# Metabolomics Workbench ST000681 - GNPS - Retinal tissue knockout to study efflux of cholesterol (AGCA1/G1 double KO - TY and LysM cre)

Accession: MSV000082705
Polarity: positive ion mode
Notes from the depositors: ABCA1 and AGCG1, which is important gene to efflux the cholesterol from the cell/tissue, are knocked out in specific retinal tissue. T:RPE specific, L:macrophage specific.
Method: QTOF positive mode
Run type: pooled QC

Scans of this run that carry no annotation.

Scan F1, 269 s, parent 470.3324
(59.0527 50)
(175.1336 39)
(301.1381 488)
(309.1986 52)
(337.2228 46)
(354.2600 37)
(389.3398 39)
(396.2474 58)
(396.2681 55)
(396.3938 85)
(417.3312 50)
(418.1645 36)
(435.3463 400)
(435.4083 45)
(449.3388 999)
(453.3092 59)
(470.3302 159)

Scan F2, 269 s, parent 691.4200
(301.1389 628)
(413.2650 999)
(435.3450 138)
(449.3373 333)
(453.3042 60)
(470.3353 90)
(470.3861 31)
(478.3868 533)
(691.4212 206)

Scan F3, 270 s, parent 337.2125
(59.0621 999)
(149.0228 684)
(150.0264 211)
(151.0275 293)
(337.2117 88)

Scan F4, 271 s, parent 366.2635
(88.1125 999)
(163.0758 55)
(321.3118 48)
(338.3423 364)
(360.3220 197)
(366.2620 67)

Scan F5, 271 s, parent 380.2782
(60.0817 34)
(102.1276 929)
(149.0228 61)
(163.0761 67)
(279.0848 37)
(279.0972 70)
(279.1497 54)
(303.3027 49)
(303.3192 47)
(321.3171 174)
(338.2295 64)
(338.3412 999)
(360.3223 527)
(366.2135 57)
(366.2632 401)
(380.2751 135)

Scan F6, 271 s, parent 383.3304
(149.0212 63)
(163.0756 70)
(251.0434 45)
(279.0961 85)
(301.1390 409)
(303.2964 50)
(321.3192 103)
(338.3441 719)
(360.3211 352)
(360.3667 33)
(363.3066 57)
(366.1906 40)
(366.2124 42)
(366.2649 237)
(380.2256 54)
(380.2703 72)
(380.2968 66)
(383.3279 999)

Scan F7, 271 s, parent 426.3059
(101.0607 87)
(279.0964 59)
(301.1436 311)
(303.3087 74)
(321.3169 51)
(337.2115 44)
(338.3423 466)
(360.3235 225)
(366.2542 73)
(366.2700 104)
(366.3122 65)
(380.2749 71)
(380.3437 52)
(383.2605 82)
(383.3305 999)
(409.2732 129)
(409.3010 45)
(426.3054 99)

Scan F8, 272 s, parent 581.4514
(147.0192 89)
(147.1166 48)
(165.0293 103)
(229.0013 60)
(305.0361 55)
(361.0985 114)
(417.1606 999)
(473.2225 411)
(581.4518 101)

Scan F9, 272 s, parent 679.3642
(59.0620 130)
(165.0301 14)
(229.0034 13)
(361.0966 32)
(417.1587 358)
(473.2199 159)
(581.4546 89)
(679.3639 999)

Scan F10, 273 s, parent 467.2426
(279.1185 34)
(361.0959 62)
(393.3645 38)
(411.3786 88)
(417.1592 999)
(429.2314 48)
(429.2576 43)
(451.3775 895)
(467.2455 507)

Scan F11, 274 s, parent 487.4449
(59.0620 129)
(279.1164 36)
(361.0913 80)
(393.3752 80)
(411.3749 160)
(417.1584 965)
(429.2478 87)
(429.3294 37)
(429.4155 39)
(451.2595 54)
(451.3736 999)
(467.2462 889)
(467.2878 37)
(467.3412 70)
(467.3763 34)
(487.4443 41)

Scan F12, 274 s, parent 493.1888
(102.1292 98)
(147.1170 66)
(159.0791 69)
(223.0514 181)
(241.0601 90)
(279.1122 81)
(335.1750 45)
(361.0911 54)
(411.3867 97)
(417.1587 999)
(429.2422 94)
(451.3785 958)
(467.2445 879)
(467.3097 37)
(476.2969 42)
(487.3892 52)
(487.4370 69)
(493.1888 828)

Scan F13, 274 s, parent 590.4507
(184.0729 60)
(223.0524 115)
(241.0636 67)
(287.0331 59)
(411.3822 68)
(417.1592 444)
(429.2371 62)
(451.3766 536)
(467.2414 523)
(487.3791 87)
(493.1930 759)
(525.4676 110)
(543.4606 61)
(543.4852 159)
(561.4894 999)
(573.4132 72)
(578.5107 400)
(590.4507 815)

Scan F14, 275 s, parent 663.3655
(184.0714 41)
(453.1234 35)
(509.1876 98)
(561.4929 55)
(565.2510 56)
(578.5010 33)
(590.4573 78)
(621.3099 999)
(626.4091 105)
(638.3401 201)
(643.2876 703)
(643.4487 67)
(663.3693 176)

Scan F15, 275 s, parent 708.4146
(88.1132 197)
(184.0721 32)
(453.1218 18)
(509.1943 50)
(561.4894 20)
(565.2551 17)
(590.4316 18)
(605.3221 19)
(621.3072 540)
(626.4133 72)
(638.3381 105)
(643.2958 263)
(643.4355 25)
(663.3690 139)
(663.5370 90)
(708.4153 999)

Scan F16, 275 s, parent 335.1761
(57.0697 143)
(59.0688 145)
(149.0193 999)
(213.1684 184)
(243.1718 98)
(271.2065 622)
(295.1481 432)

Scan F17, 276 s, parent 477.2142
(147.1163 30)
(149.0222 31)
(213.1658 36)
(215.1414 102)
(223.0512 119)
(243.1742 39)
(271.2048 142)
(279.1136 230)
(305.0353 113)
(335.1766 498)
(361.0971 319)
(417.1601 999)
(419.1670 100)
(419.3156 97)
(427.2498 117)
(444.3847 109)
(462.3951 55)
(477.2195 38)

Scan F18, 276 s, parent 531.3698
(59.0621 73)
(213.1633 38)
(215.1430 124)
(223.0519 167)
(241.0635 52)
(243.1761 51)
(271.2026 195)
(279.1141 270)
(297.1216 32)
(305.0348 159)
(335.1763 546)
(361.0985 370)
(417.1578 999)
(419.1666 59)
(419.3200 47)
(427.2560 45)
(444.3850 76)
(531.3707 242)

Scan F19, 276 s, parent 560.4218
(88.1136 145)
(215.1438 85)
(223.0530 113)
(243.1722 55)
(271.2089 128)
(279.1163 200)
(305.0328 90)
(335.1780 430)
(361.0970 326)
(417.1585 999)
(419.1675 68)
(419.3198 44)
(427.2550 89)
(444.3798 102)
(477.2204 61)
(477.3674 65)
(531.3745 404)
(560.4230 325)

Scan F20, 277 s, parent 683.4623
(184.0729 298)
(500.4466 44)
(510.1867 63)
(511.1923 97)
(566.2549 42)
(567.2551 110)
(592.4694 47)
(622.3152 121)
(623.3182 733)
(624.4362 66)
(661.2707 43)
(661.5298 999)

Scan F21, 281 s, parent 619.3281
(223.0513 260)
(241.0634 44)
(271.2062 57)
(279.1143 149)
(335.1767 76)
(397.0622 73)
(453.1199 284)
(509.1866 999)
(565.2474 966)

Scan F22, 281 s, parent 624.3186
(223.0513 68)
(224.0558 29)
(225.0576 25)
(279.1131 39)
(280.1187 28)
(335.1780 26)
(336.1814 23)
(453.1240 85)
(455.1298 47)
(456.1315 43)
(509.1869 310)
(510.1913 24)
(511.1917 122)
(512.1964 179)
(565.2493 335)
(567.2564 40)
(568.2546 157)
(624.3211 999)

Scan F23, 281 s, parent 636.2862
(223.0508 44)
(225.0608 33)
(337.1817 31)
(453.1226 52)
(455.1353 68)
(456.1330 48)
(509.1869 161)
(510.1862 33)
(511.1930 145)
(512.1971 224)
(565.2508 188)
(567.2537 47)
(568.2612 190)
(624.3235 999)

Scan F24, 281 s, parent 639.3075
(223.0510 91)
(271.2056 98)
(272.2087 118)
(279.1142 121)
(280.1174 109)
(335.1770 156)
(336.1811 185)
(453.1227 141)
(454.1266 179)
(509.1848 312)
(510.1885 470)
(565.2484 228)
(566.2507 631)
(621.3120 155)
(622.3140 999)
(623.7546 102)
(623.9607 94)
(624.1373 101)

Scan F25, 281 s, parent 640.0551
(223.0519 50)
(224.0546 37)
(272.2091 39)
(279.1149 48)
(280.1180 52)
(335.1776 41)
(336.1817 63)
(337.1841 41)
(453.1242 46)
(454.1277 103)
(455.1304 67)
(509.1872 76)
(510.1903 311)
(511.1922 285)
(566.2531 142)
(567.2551 312)
(622.3160 216)
(623.3176 999)

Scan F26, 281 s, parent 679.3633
(59.0627 108)
(223.0518 13)
(224.0560 10)
(279.1146 11)
(280.1195 10)
(336.1829 7)
(453.1207 10)
(454.1284 21)
(455.1314 29)
(509.1858 15)
(510.1912 50)
(511.1935 86)
(566.2537 13)
(567.2573 44)
(621.3124 17)
(623.3189 131)
(677.1957 19)
(679.3652 999)

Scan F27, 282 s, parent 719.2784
(184.0728 845)
(679.3655 999)
(699.5460 560)
(701.5667 45)
(719.2791 644)

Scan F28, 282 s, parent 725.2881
(184.0728 310)
(623.3176 36)
(624.3176 62)
(643.2925 689)
(679.3647 282)
(684.2333 52)
(699.5427 150)
(701.5650 47)
(719.2750 699)
(719.3970 47)
(719.5698 999)
(725.2894 384)

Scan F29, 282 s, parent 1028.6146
(391.2873 31)
(509.1871 35)
(565.2486 76)
(621.3111 999)
(624.3241 32)
(638.3364 502)
(643.2917 363)
(679.3642 45)
(719.2789 102)
(719.5679 187)
(725.2988 131)
(725.4221 100)
(1028.6100 203)

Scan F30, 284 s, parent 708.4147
(88.1129 153)
(643.2950 124)
(706.1605 16)
(708.4172 999)

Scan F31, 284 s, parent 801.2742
(143.1169 38)
(143.1540 103)
(184.0732 258)
(185.0772 40)
(621.3135 32)
(643.2932 306)
(708.4163 999)
(721.3158 58)
(736.4355 81)
(739.3174 36)
(763.4376 205)
(783.5732 671)
(801.2814 446)

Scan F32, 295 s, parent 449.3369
(59.0627 999)
(149.0221 314)
(275.1656 54)
(301.1409 55)
(391.2851 82)
(413.2683 980)
(419.3210 169)
(449.3404 348)

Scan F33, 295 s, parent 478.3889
(88.1125 999)
(174.1477 103)
(325.3122 193)
(413.2650 413)
(419.3197 81)
(449.3418 220)
(458.4221 973)
(478.3919 296)

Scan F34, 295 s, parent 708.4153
(88.1128 186)
(509.1880 99)
(565.2476 101)
(621.3124 586)
(638.3387 68)
(679.3678 999)
(708.4172 779)

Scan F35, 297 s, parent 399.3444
(59.0624 65)
(149.0213 37)
(173.1134 39)
(175.0112 37)
(199.0707 103)
(231.1608 33)
(279.1793 49)
(289.2015 150)
(299.1635 109)
(307.2086 162)
(324.2207 340)
(324.2489 131)
(324.3261 999)
(354.3697 36)
(381.3216 51)
(382.3853 41)

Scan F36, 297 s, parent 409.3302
(59.0623 51)
(149.0226 999)
(150.0266 450)
(167.0346 146)
(168.0365 72)
(199.0710 63)
(279.1542 67)
(280.1629 85)
(299.1602 102)
(324.1964 55)
(324.2411 68)
(324.3237 460)
(338.9662 52)
(381.3078 70)
(392.2875 399)
(399.2517 397)
(399.3134 349)
(409.3278 323)

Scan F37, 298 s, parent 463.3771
(165.0908 999)
(177.0891 112)
(205.1215 77)
(307.2190 64)
(324.3257 116)
(392.2891 162)
(399.2526 55)
(399.3182 120)
(399.3668 77)
(403.3560 72)
(409.3202 65)
(409.3411 105)
(427.3571 75)
(429.2414 884)
(429.3178 174)
(429.3753 688)
(445.3678 321)
(463.3739 534)

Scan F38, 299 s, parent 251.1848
(59.0512 882)
(102.0669 104)
(121.0261 547)
(149.0227 999)
(177.0583 46)

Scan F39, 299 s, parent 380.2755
(102.1277 315)
(284.2938 123)
(337.2225 83)
(354.2538 44)
(354.3731 999)

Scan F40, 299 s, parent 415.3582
(151.0739 233)
(175.1317 61)
(177.0879 61)
(191.1044 102)
(203.1250 52)
(205.1197 64)
(233.1769 50)
(284.2936 96)
(337.2228 127)
(341.3084 50)
(354.2862 81)
(354.3716 999)
(380.2686 100)
(395.2544 60)
(395.2752 130)
(412.2580 53)
(412.2920 213)
(415.3539 245)

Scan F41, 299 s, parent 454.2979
(151.0742 276)
(175.1226 53)
(177.0919 84)
(191.1049 69)
(205.1202 70)
(251.0499 54)
(284.2939 102)
(337.2173 50)
(354.3727 999)
(380.2727 57)
(395.2698 236)
(395.3924 47)
(412.2897 230)
(413.2680 372)
(415.2318 66)
(415.2732 271)
(415.3580 340)
(454.2999 172)

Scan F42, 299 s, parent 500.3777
(151.0742 122)
(175.1304 137)
(177.0866 98)
(191.1052 83)
(341.2986 80)
(354.3756 999)
(380.2742 88)
(395.2723 249)
(412.2906 232)
(412.3997 103)
(413.2672 668)
(415.2167 96)
(415.2662 186)
(415.2879 95)
(415.3535 305)
(454.2793 112)
(454.3052 265)
(483.3472 137)

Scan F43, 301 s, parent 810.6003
(184.0727 362)
(514.4613 406)
(638.4520 681)
(697.5242 999)
(717.5555 488)
(752.5214 520)
(792.5932 232)
(810.5895 661)

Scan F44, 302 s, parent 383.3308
(115.0715 33)
(143.1168 28)
(143.1499 138)
(145.0969 25)
(149.0231 342)
(205.0844 132)
(301.1407 452)
(309.2443 27)
(313.1433 177)
(313.1735 73)
(313.2058 27)
(313.2233 27)
(337.1201 28)
(337.1377 56)
(337.1779 28)
(337.2160 381)
(337.3385 28)
(383.3287 999)

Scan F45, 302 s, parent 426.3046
(59.0559 32)
(101.0579 52)
(143.1551 52)
(149.0227 125)
(175.1328 32)
(217.1391 43)
(279.0878 77)
(301.1404 497)
(313.1250 42)
(313.1429 60)
(337.2103 122)
(337.2404 49)
(383.2462 76)
(383.3274 999)
(409.2802 141)

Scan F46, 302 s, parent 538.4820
(193.0834 56)
(289.2883 49)
(301.1393 127)
(307.2975 88)
(307.3111 73)
(333.2456 62)
(383.3306 385)
(409.2931 88)
(409.3484 81)
(417.3741 59)
(426.2785 80)
(426.3000 105)
(427.3553 126)
(445.3672 999)
(491.2881 53)
(491.3892 186)
(491.4285 89)
(538.4850 479)

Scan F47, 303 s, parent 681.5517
(59.0616 48)
(289.2828 25)
(307.3012 36)
(383.3307 97)
(427.3502 29)
(428.3626 36)
(445.2640 31)
(445.3664 267)
(491.3938 39)
(498.4791 33)
(498.4955 26)
(509.1838 30)
(538.4818 257)
(621.3177 98)
(622.4763 182)
(673.3820 54)
(673.5109 78)
(681.5477 999)

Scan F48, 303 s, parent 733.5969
(184.0726 346)
(445.3671 38)
(498.4883 39)
(538.4799 40)
(622.4756 73)
(675.5444 999)
(681.3734 46)
(681.5516 237)
(733.5934 161)

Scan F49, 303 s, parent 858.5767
(59.0618 54)
(184.0727 330)
(675.5447 688)
(681.5524 75)
(733.6006 71)
(784.5902 999)
(800.5798 53)
(802.5935 661)
(858.5763 674)

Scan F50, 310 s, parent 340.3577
(149.0222 314)
(301.1411 999)
(340.3553 486)

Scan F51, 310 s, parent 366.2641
(88.1128 999)
(149.0228 51)
(301.1413 537)
(340.3578 460)
(366.2631 60)

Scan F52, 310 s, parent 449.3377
(59.0626 847)
(149.0230 296)
(279.1611 48)
(301.1382 82)
(391.2867 218)
(413.2657 999)
(449.3351 238)

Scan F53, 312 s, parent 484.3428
(59.0647 142)
(101.0547 186)
(101.0625 248)
(270.2824 101)
(271.2857 102)
(467.3302 999)

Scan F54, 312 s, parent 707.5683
(184.0728 45)
(467.3089 29)
(467.3300 54)
(484.2993 42)
(484.3528 68)
(484.3770 12)
(524.5071 117)
(640.4727 14)
(648.4852 159)
(699.4585 15)
(699.4846 22)
(699.5148 23)
(699.5453 72)
(699.5832 12)
(699.6161 24)
(701.5434 24)
(705.3018 15)
(707.5612 999)

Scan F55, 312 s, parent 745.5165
(184.0736 47)
(484.3468 51)
(524.5045 205)
(642.4274 57)
(648.4981 290)
(699.5467 37)
(707.5688 999)
(713.4924 542)

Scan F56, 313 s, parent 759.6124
(184.0731 273)
(701.5607 999)
(754.5411 174)
(759.6124 167)

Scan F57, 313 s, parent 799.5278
(184.0728 185)
(701.5615 999)
(759.6097 134)
(799.5322 566)

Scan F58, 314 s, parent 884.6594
(184.0728 82)
(575.5037 999)
(701.5604 127)
(799.5325 276)
(808.5861 62)
(826.5964 47)
(834.6053 329)
(835.5377 140)
(852.5853 582)

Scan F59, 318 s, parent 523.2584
(131.0853 43)
(149.0230 88)
(159.0203 32)
(159.0813 199)
(215.0826 31)
(337.2129 43)
(352.2353 74)
(352.3569 999)
(447.2814 46)
(447.3387 39)
(447.3639 47)
(523.2632 275)

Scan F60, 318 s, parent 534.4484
(88.1119 53)
(149.0207 30)
(159.0180 51)
(159.0790 297)
(165.0910 43)
(215.0831 73)
(352.3570 999)
(447.2874 36)
(447.3080 34)
(447.3462 174)
(523.2676 590)
(523.3296 90)
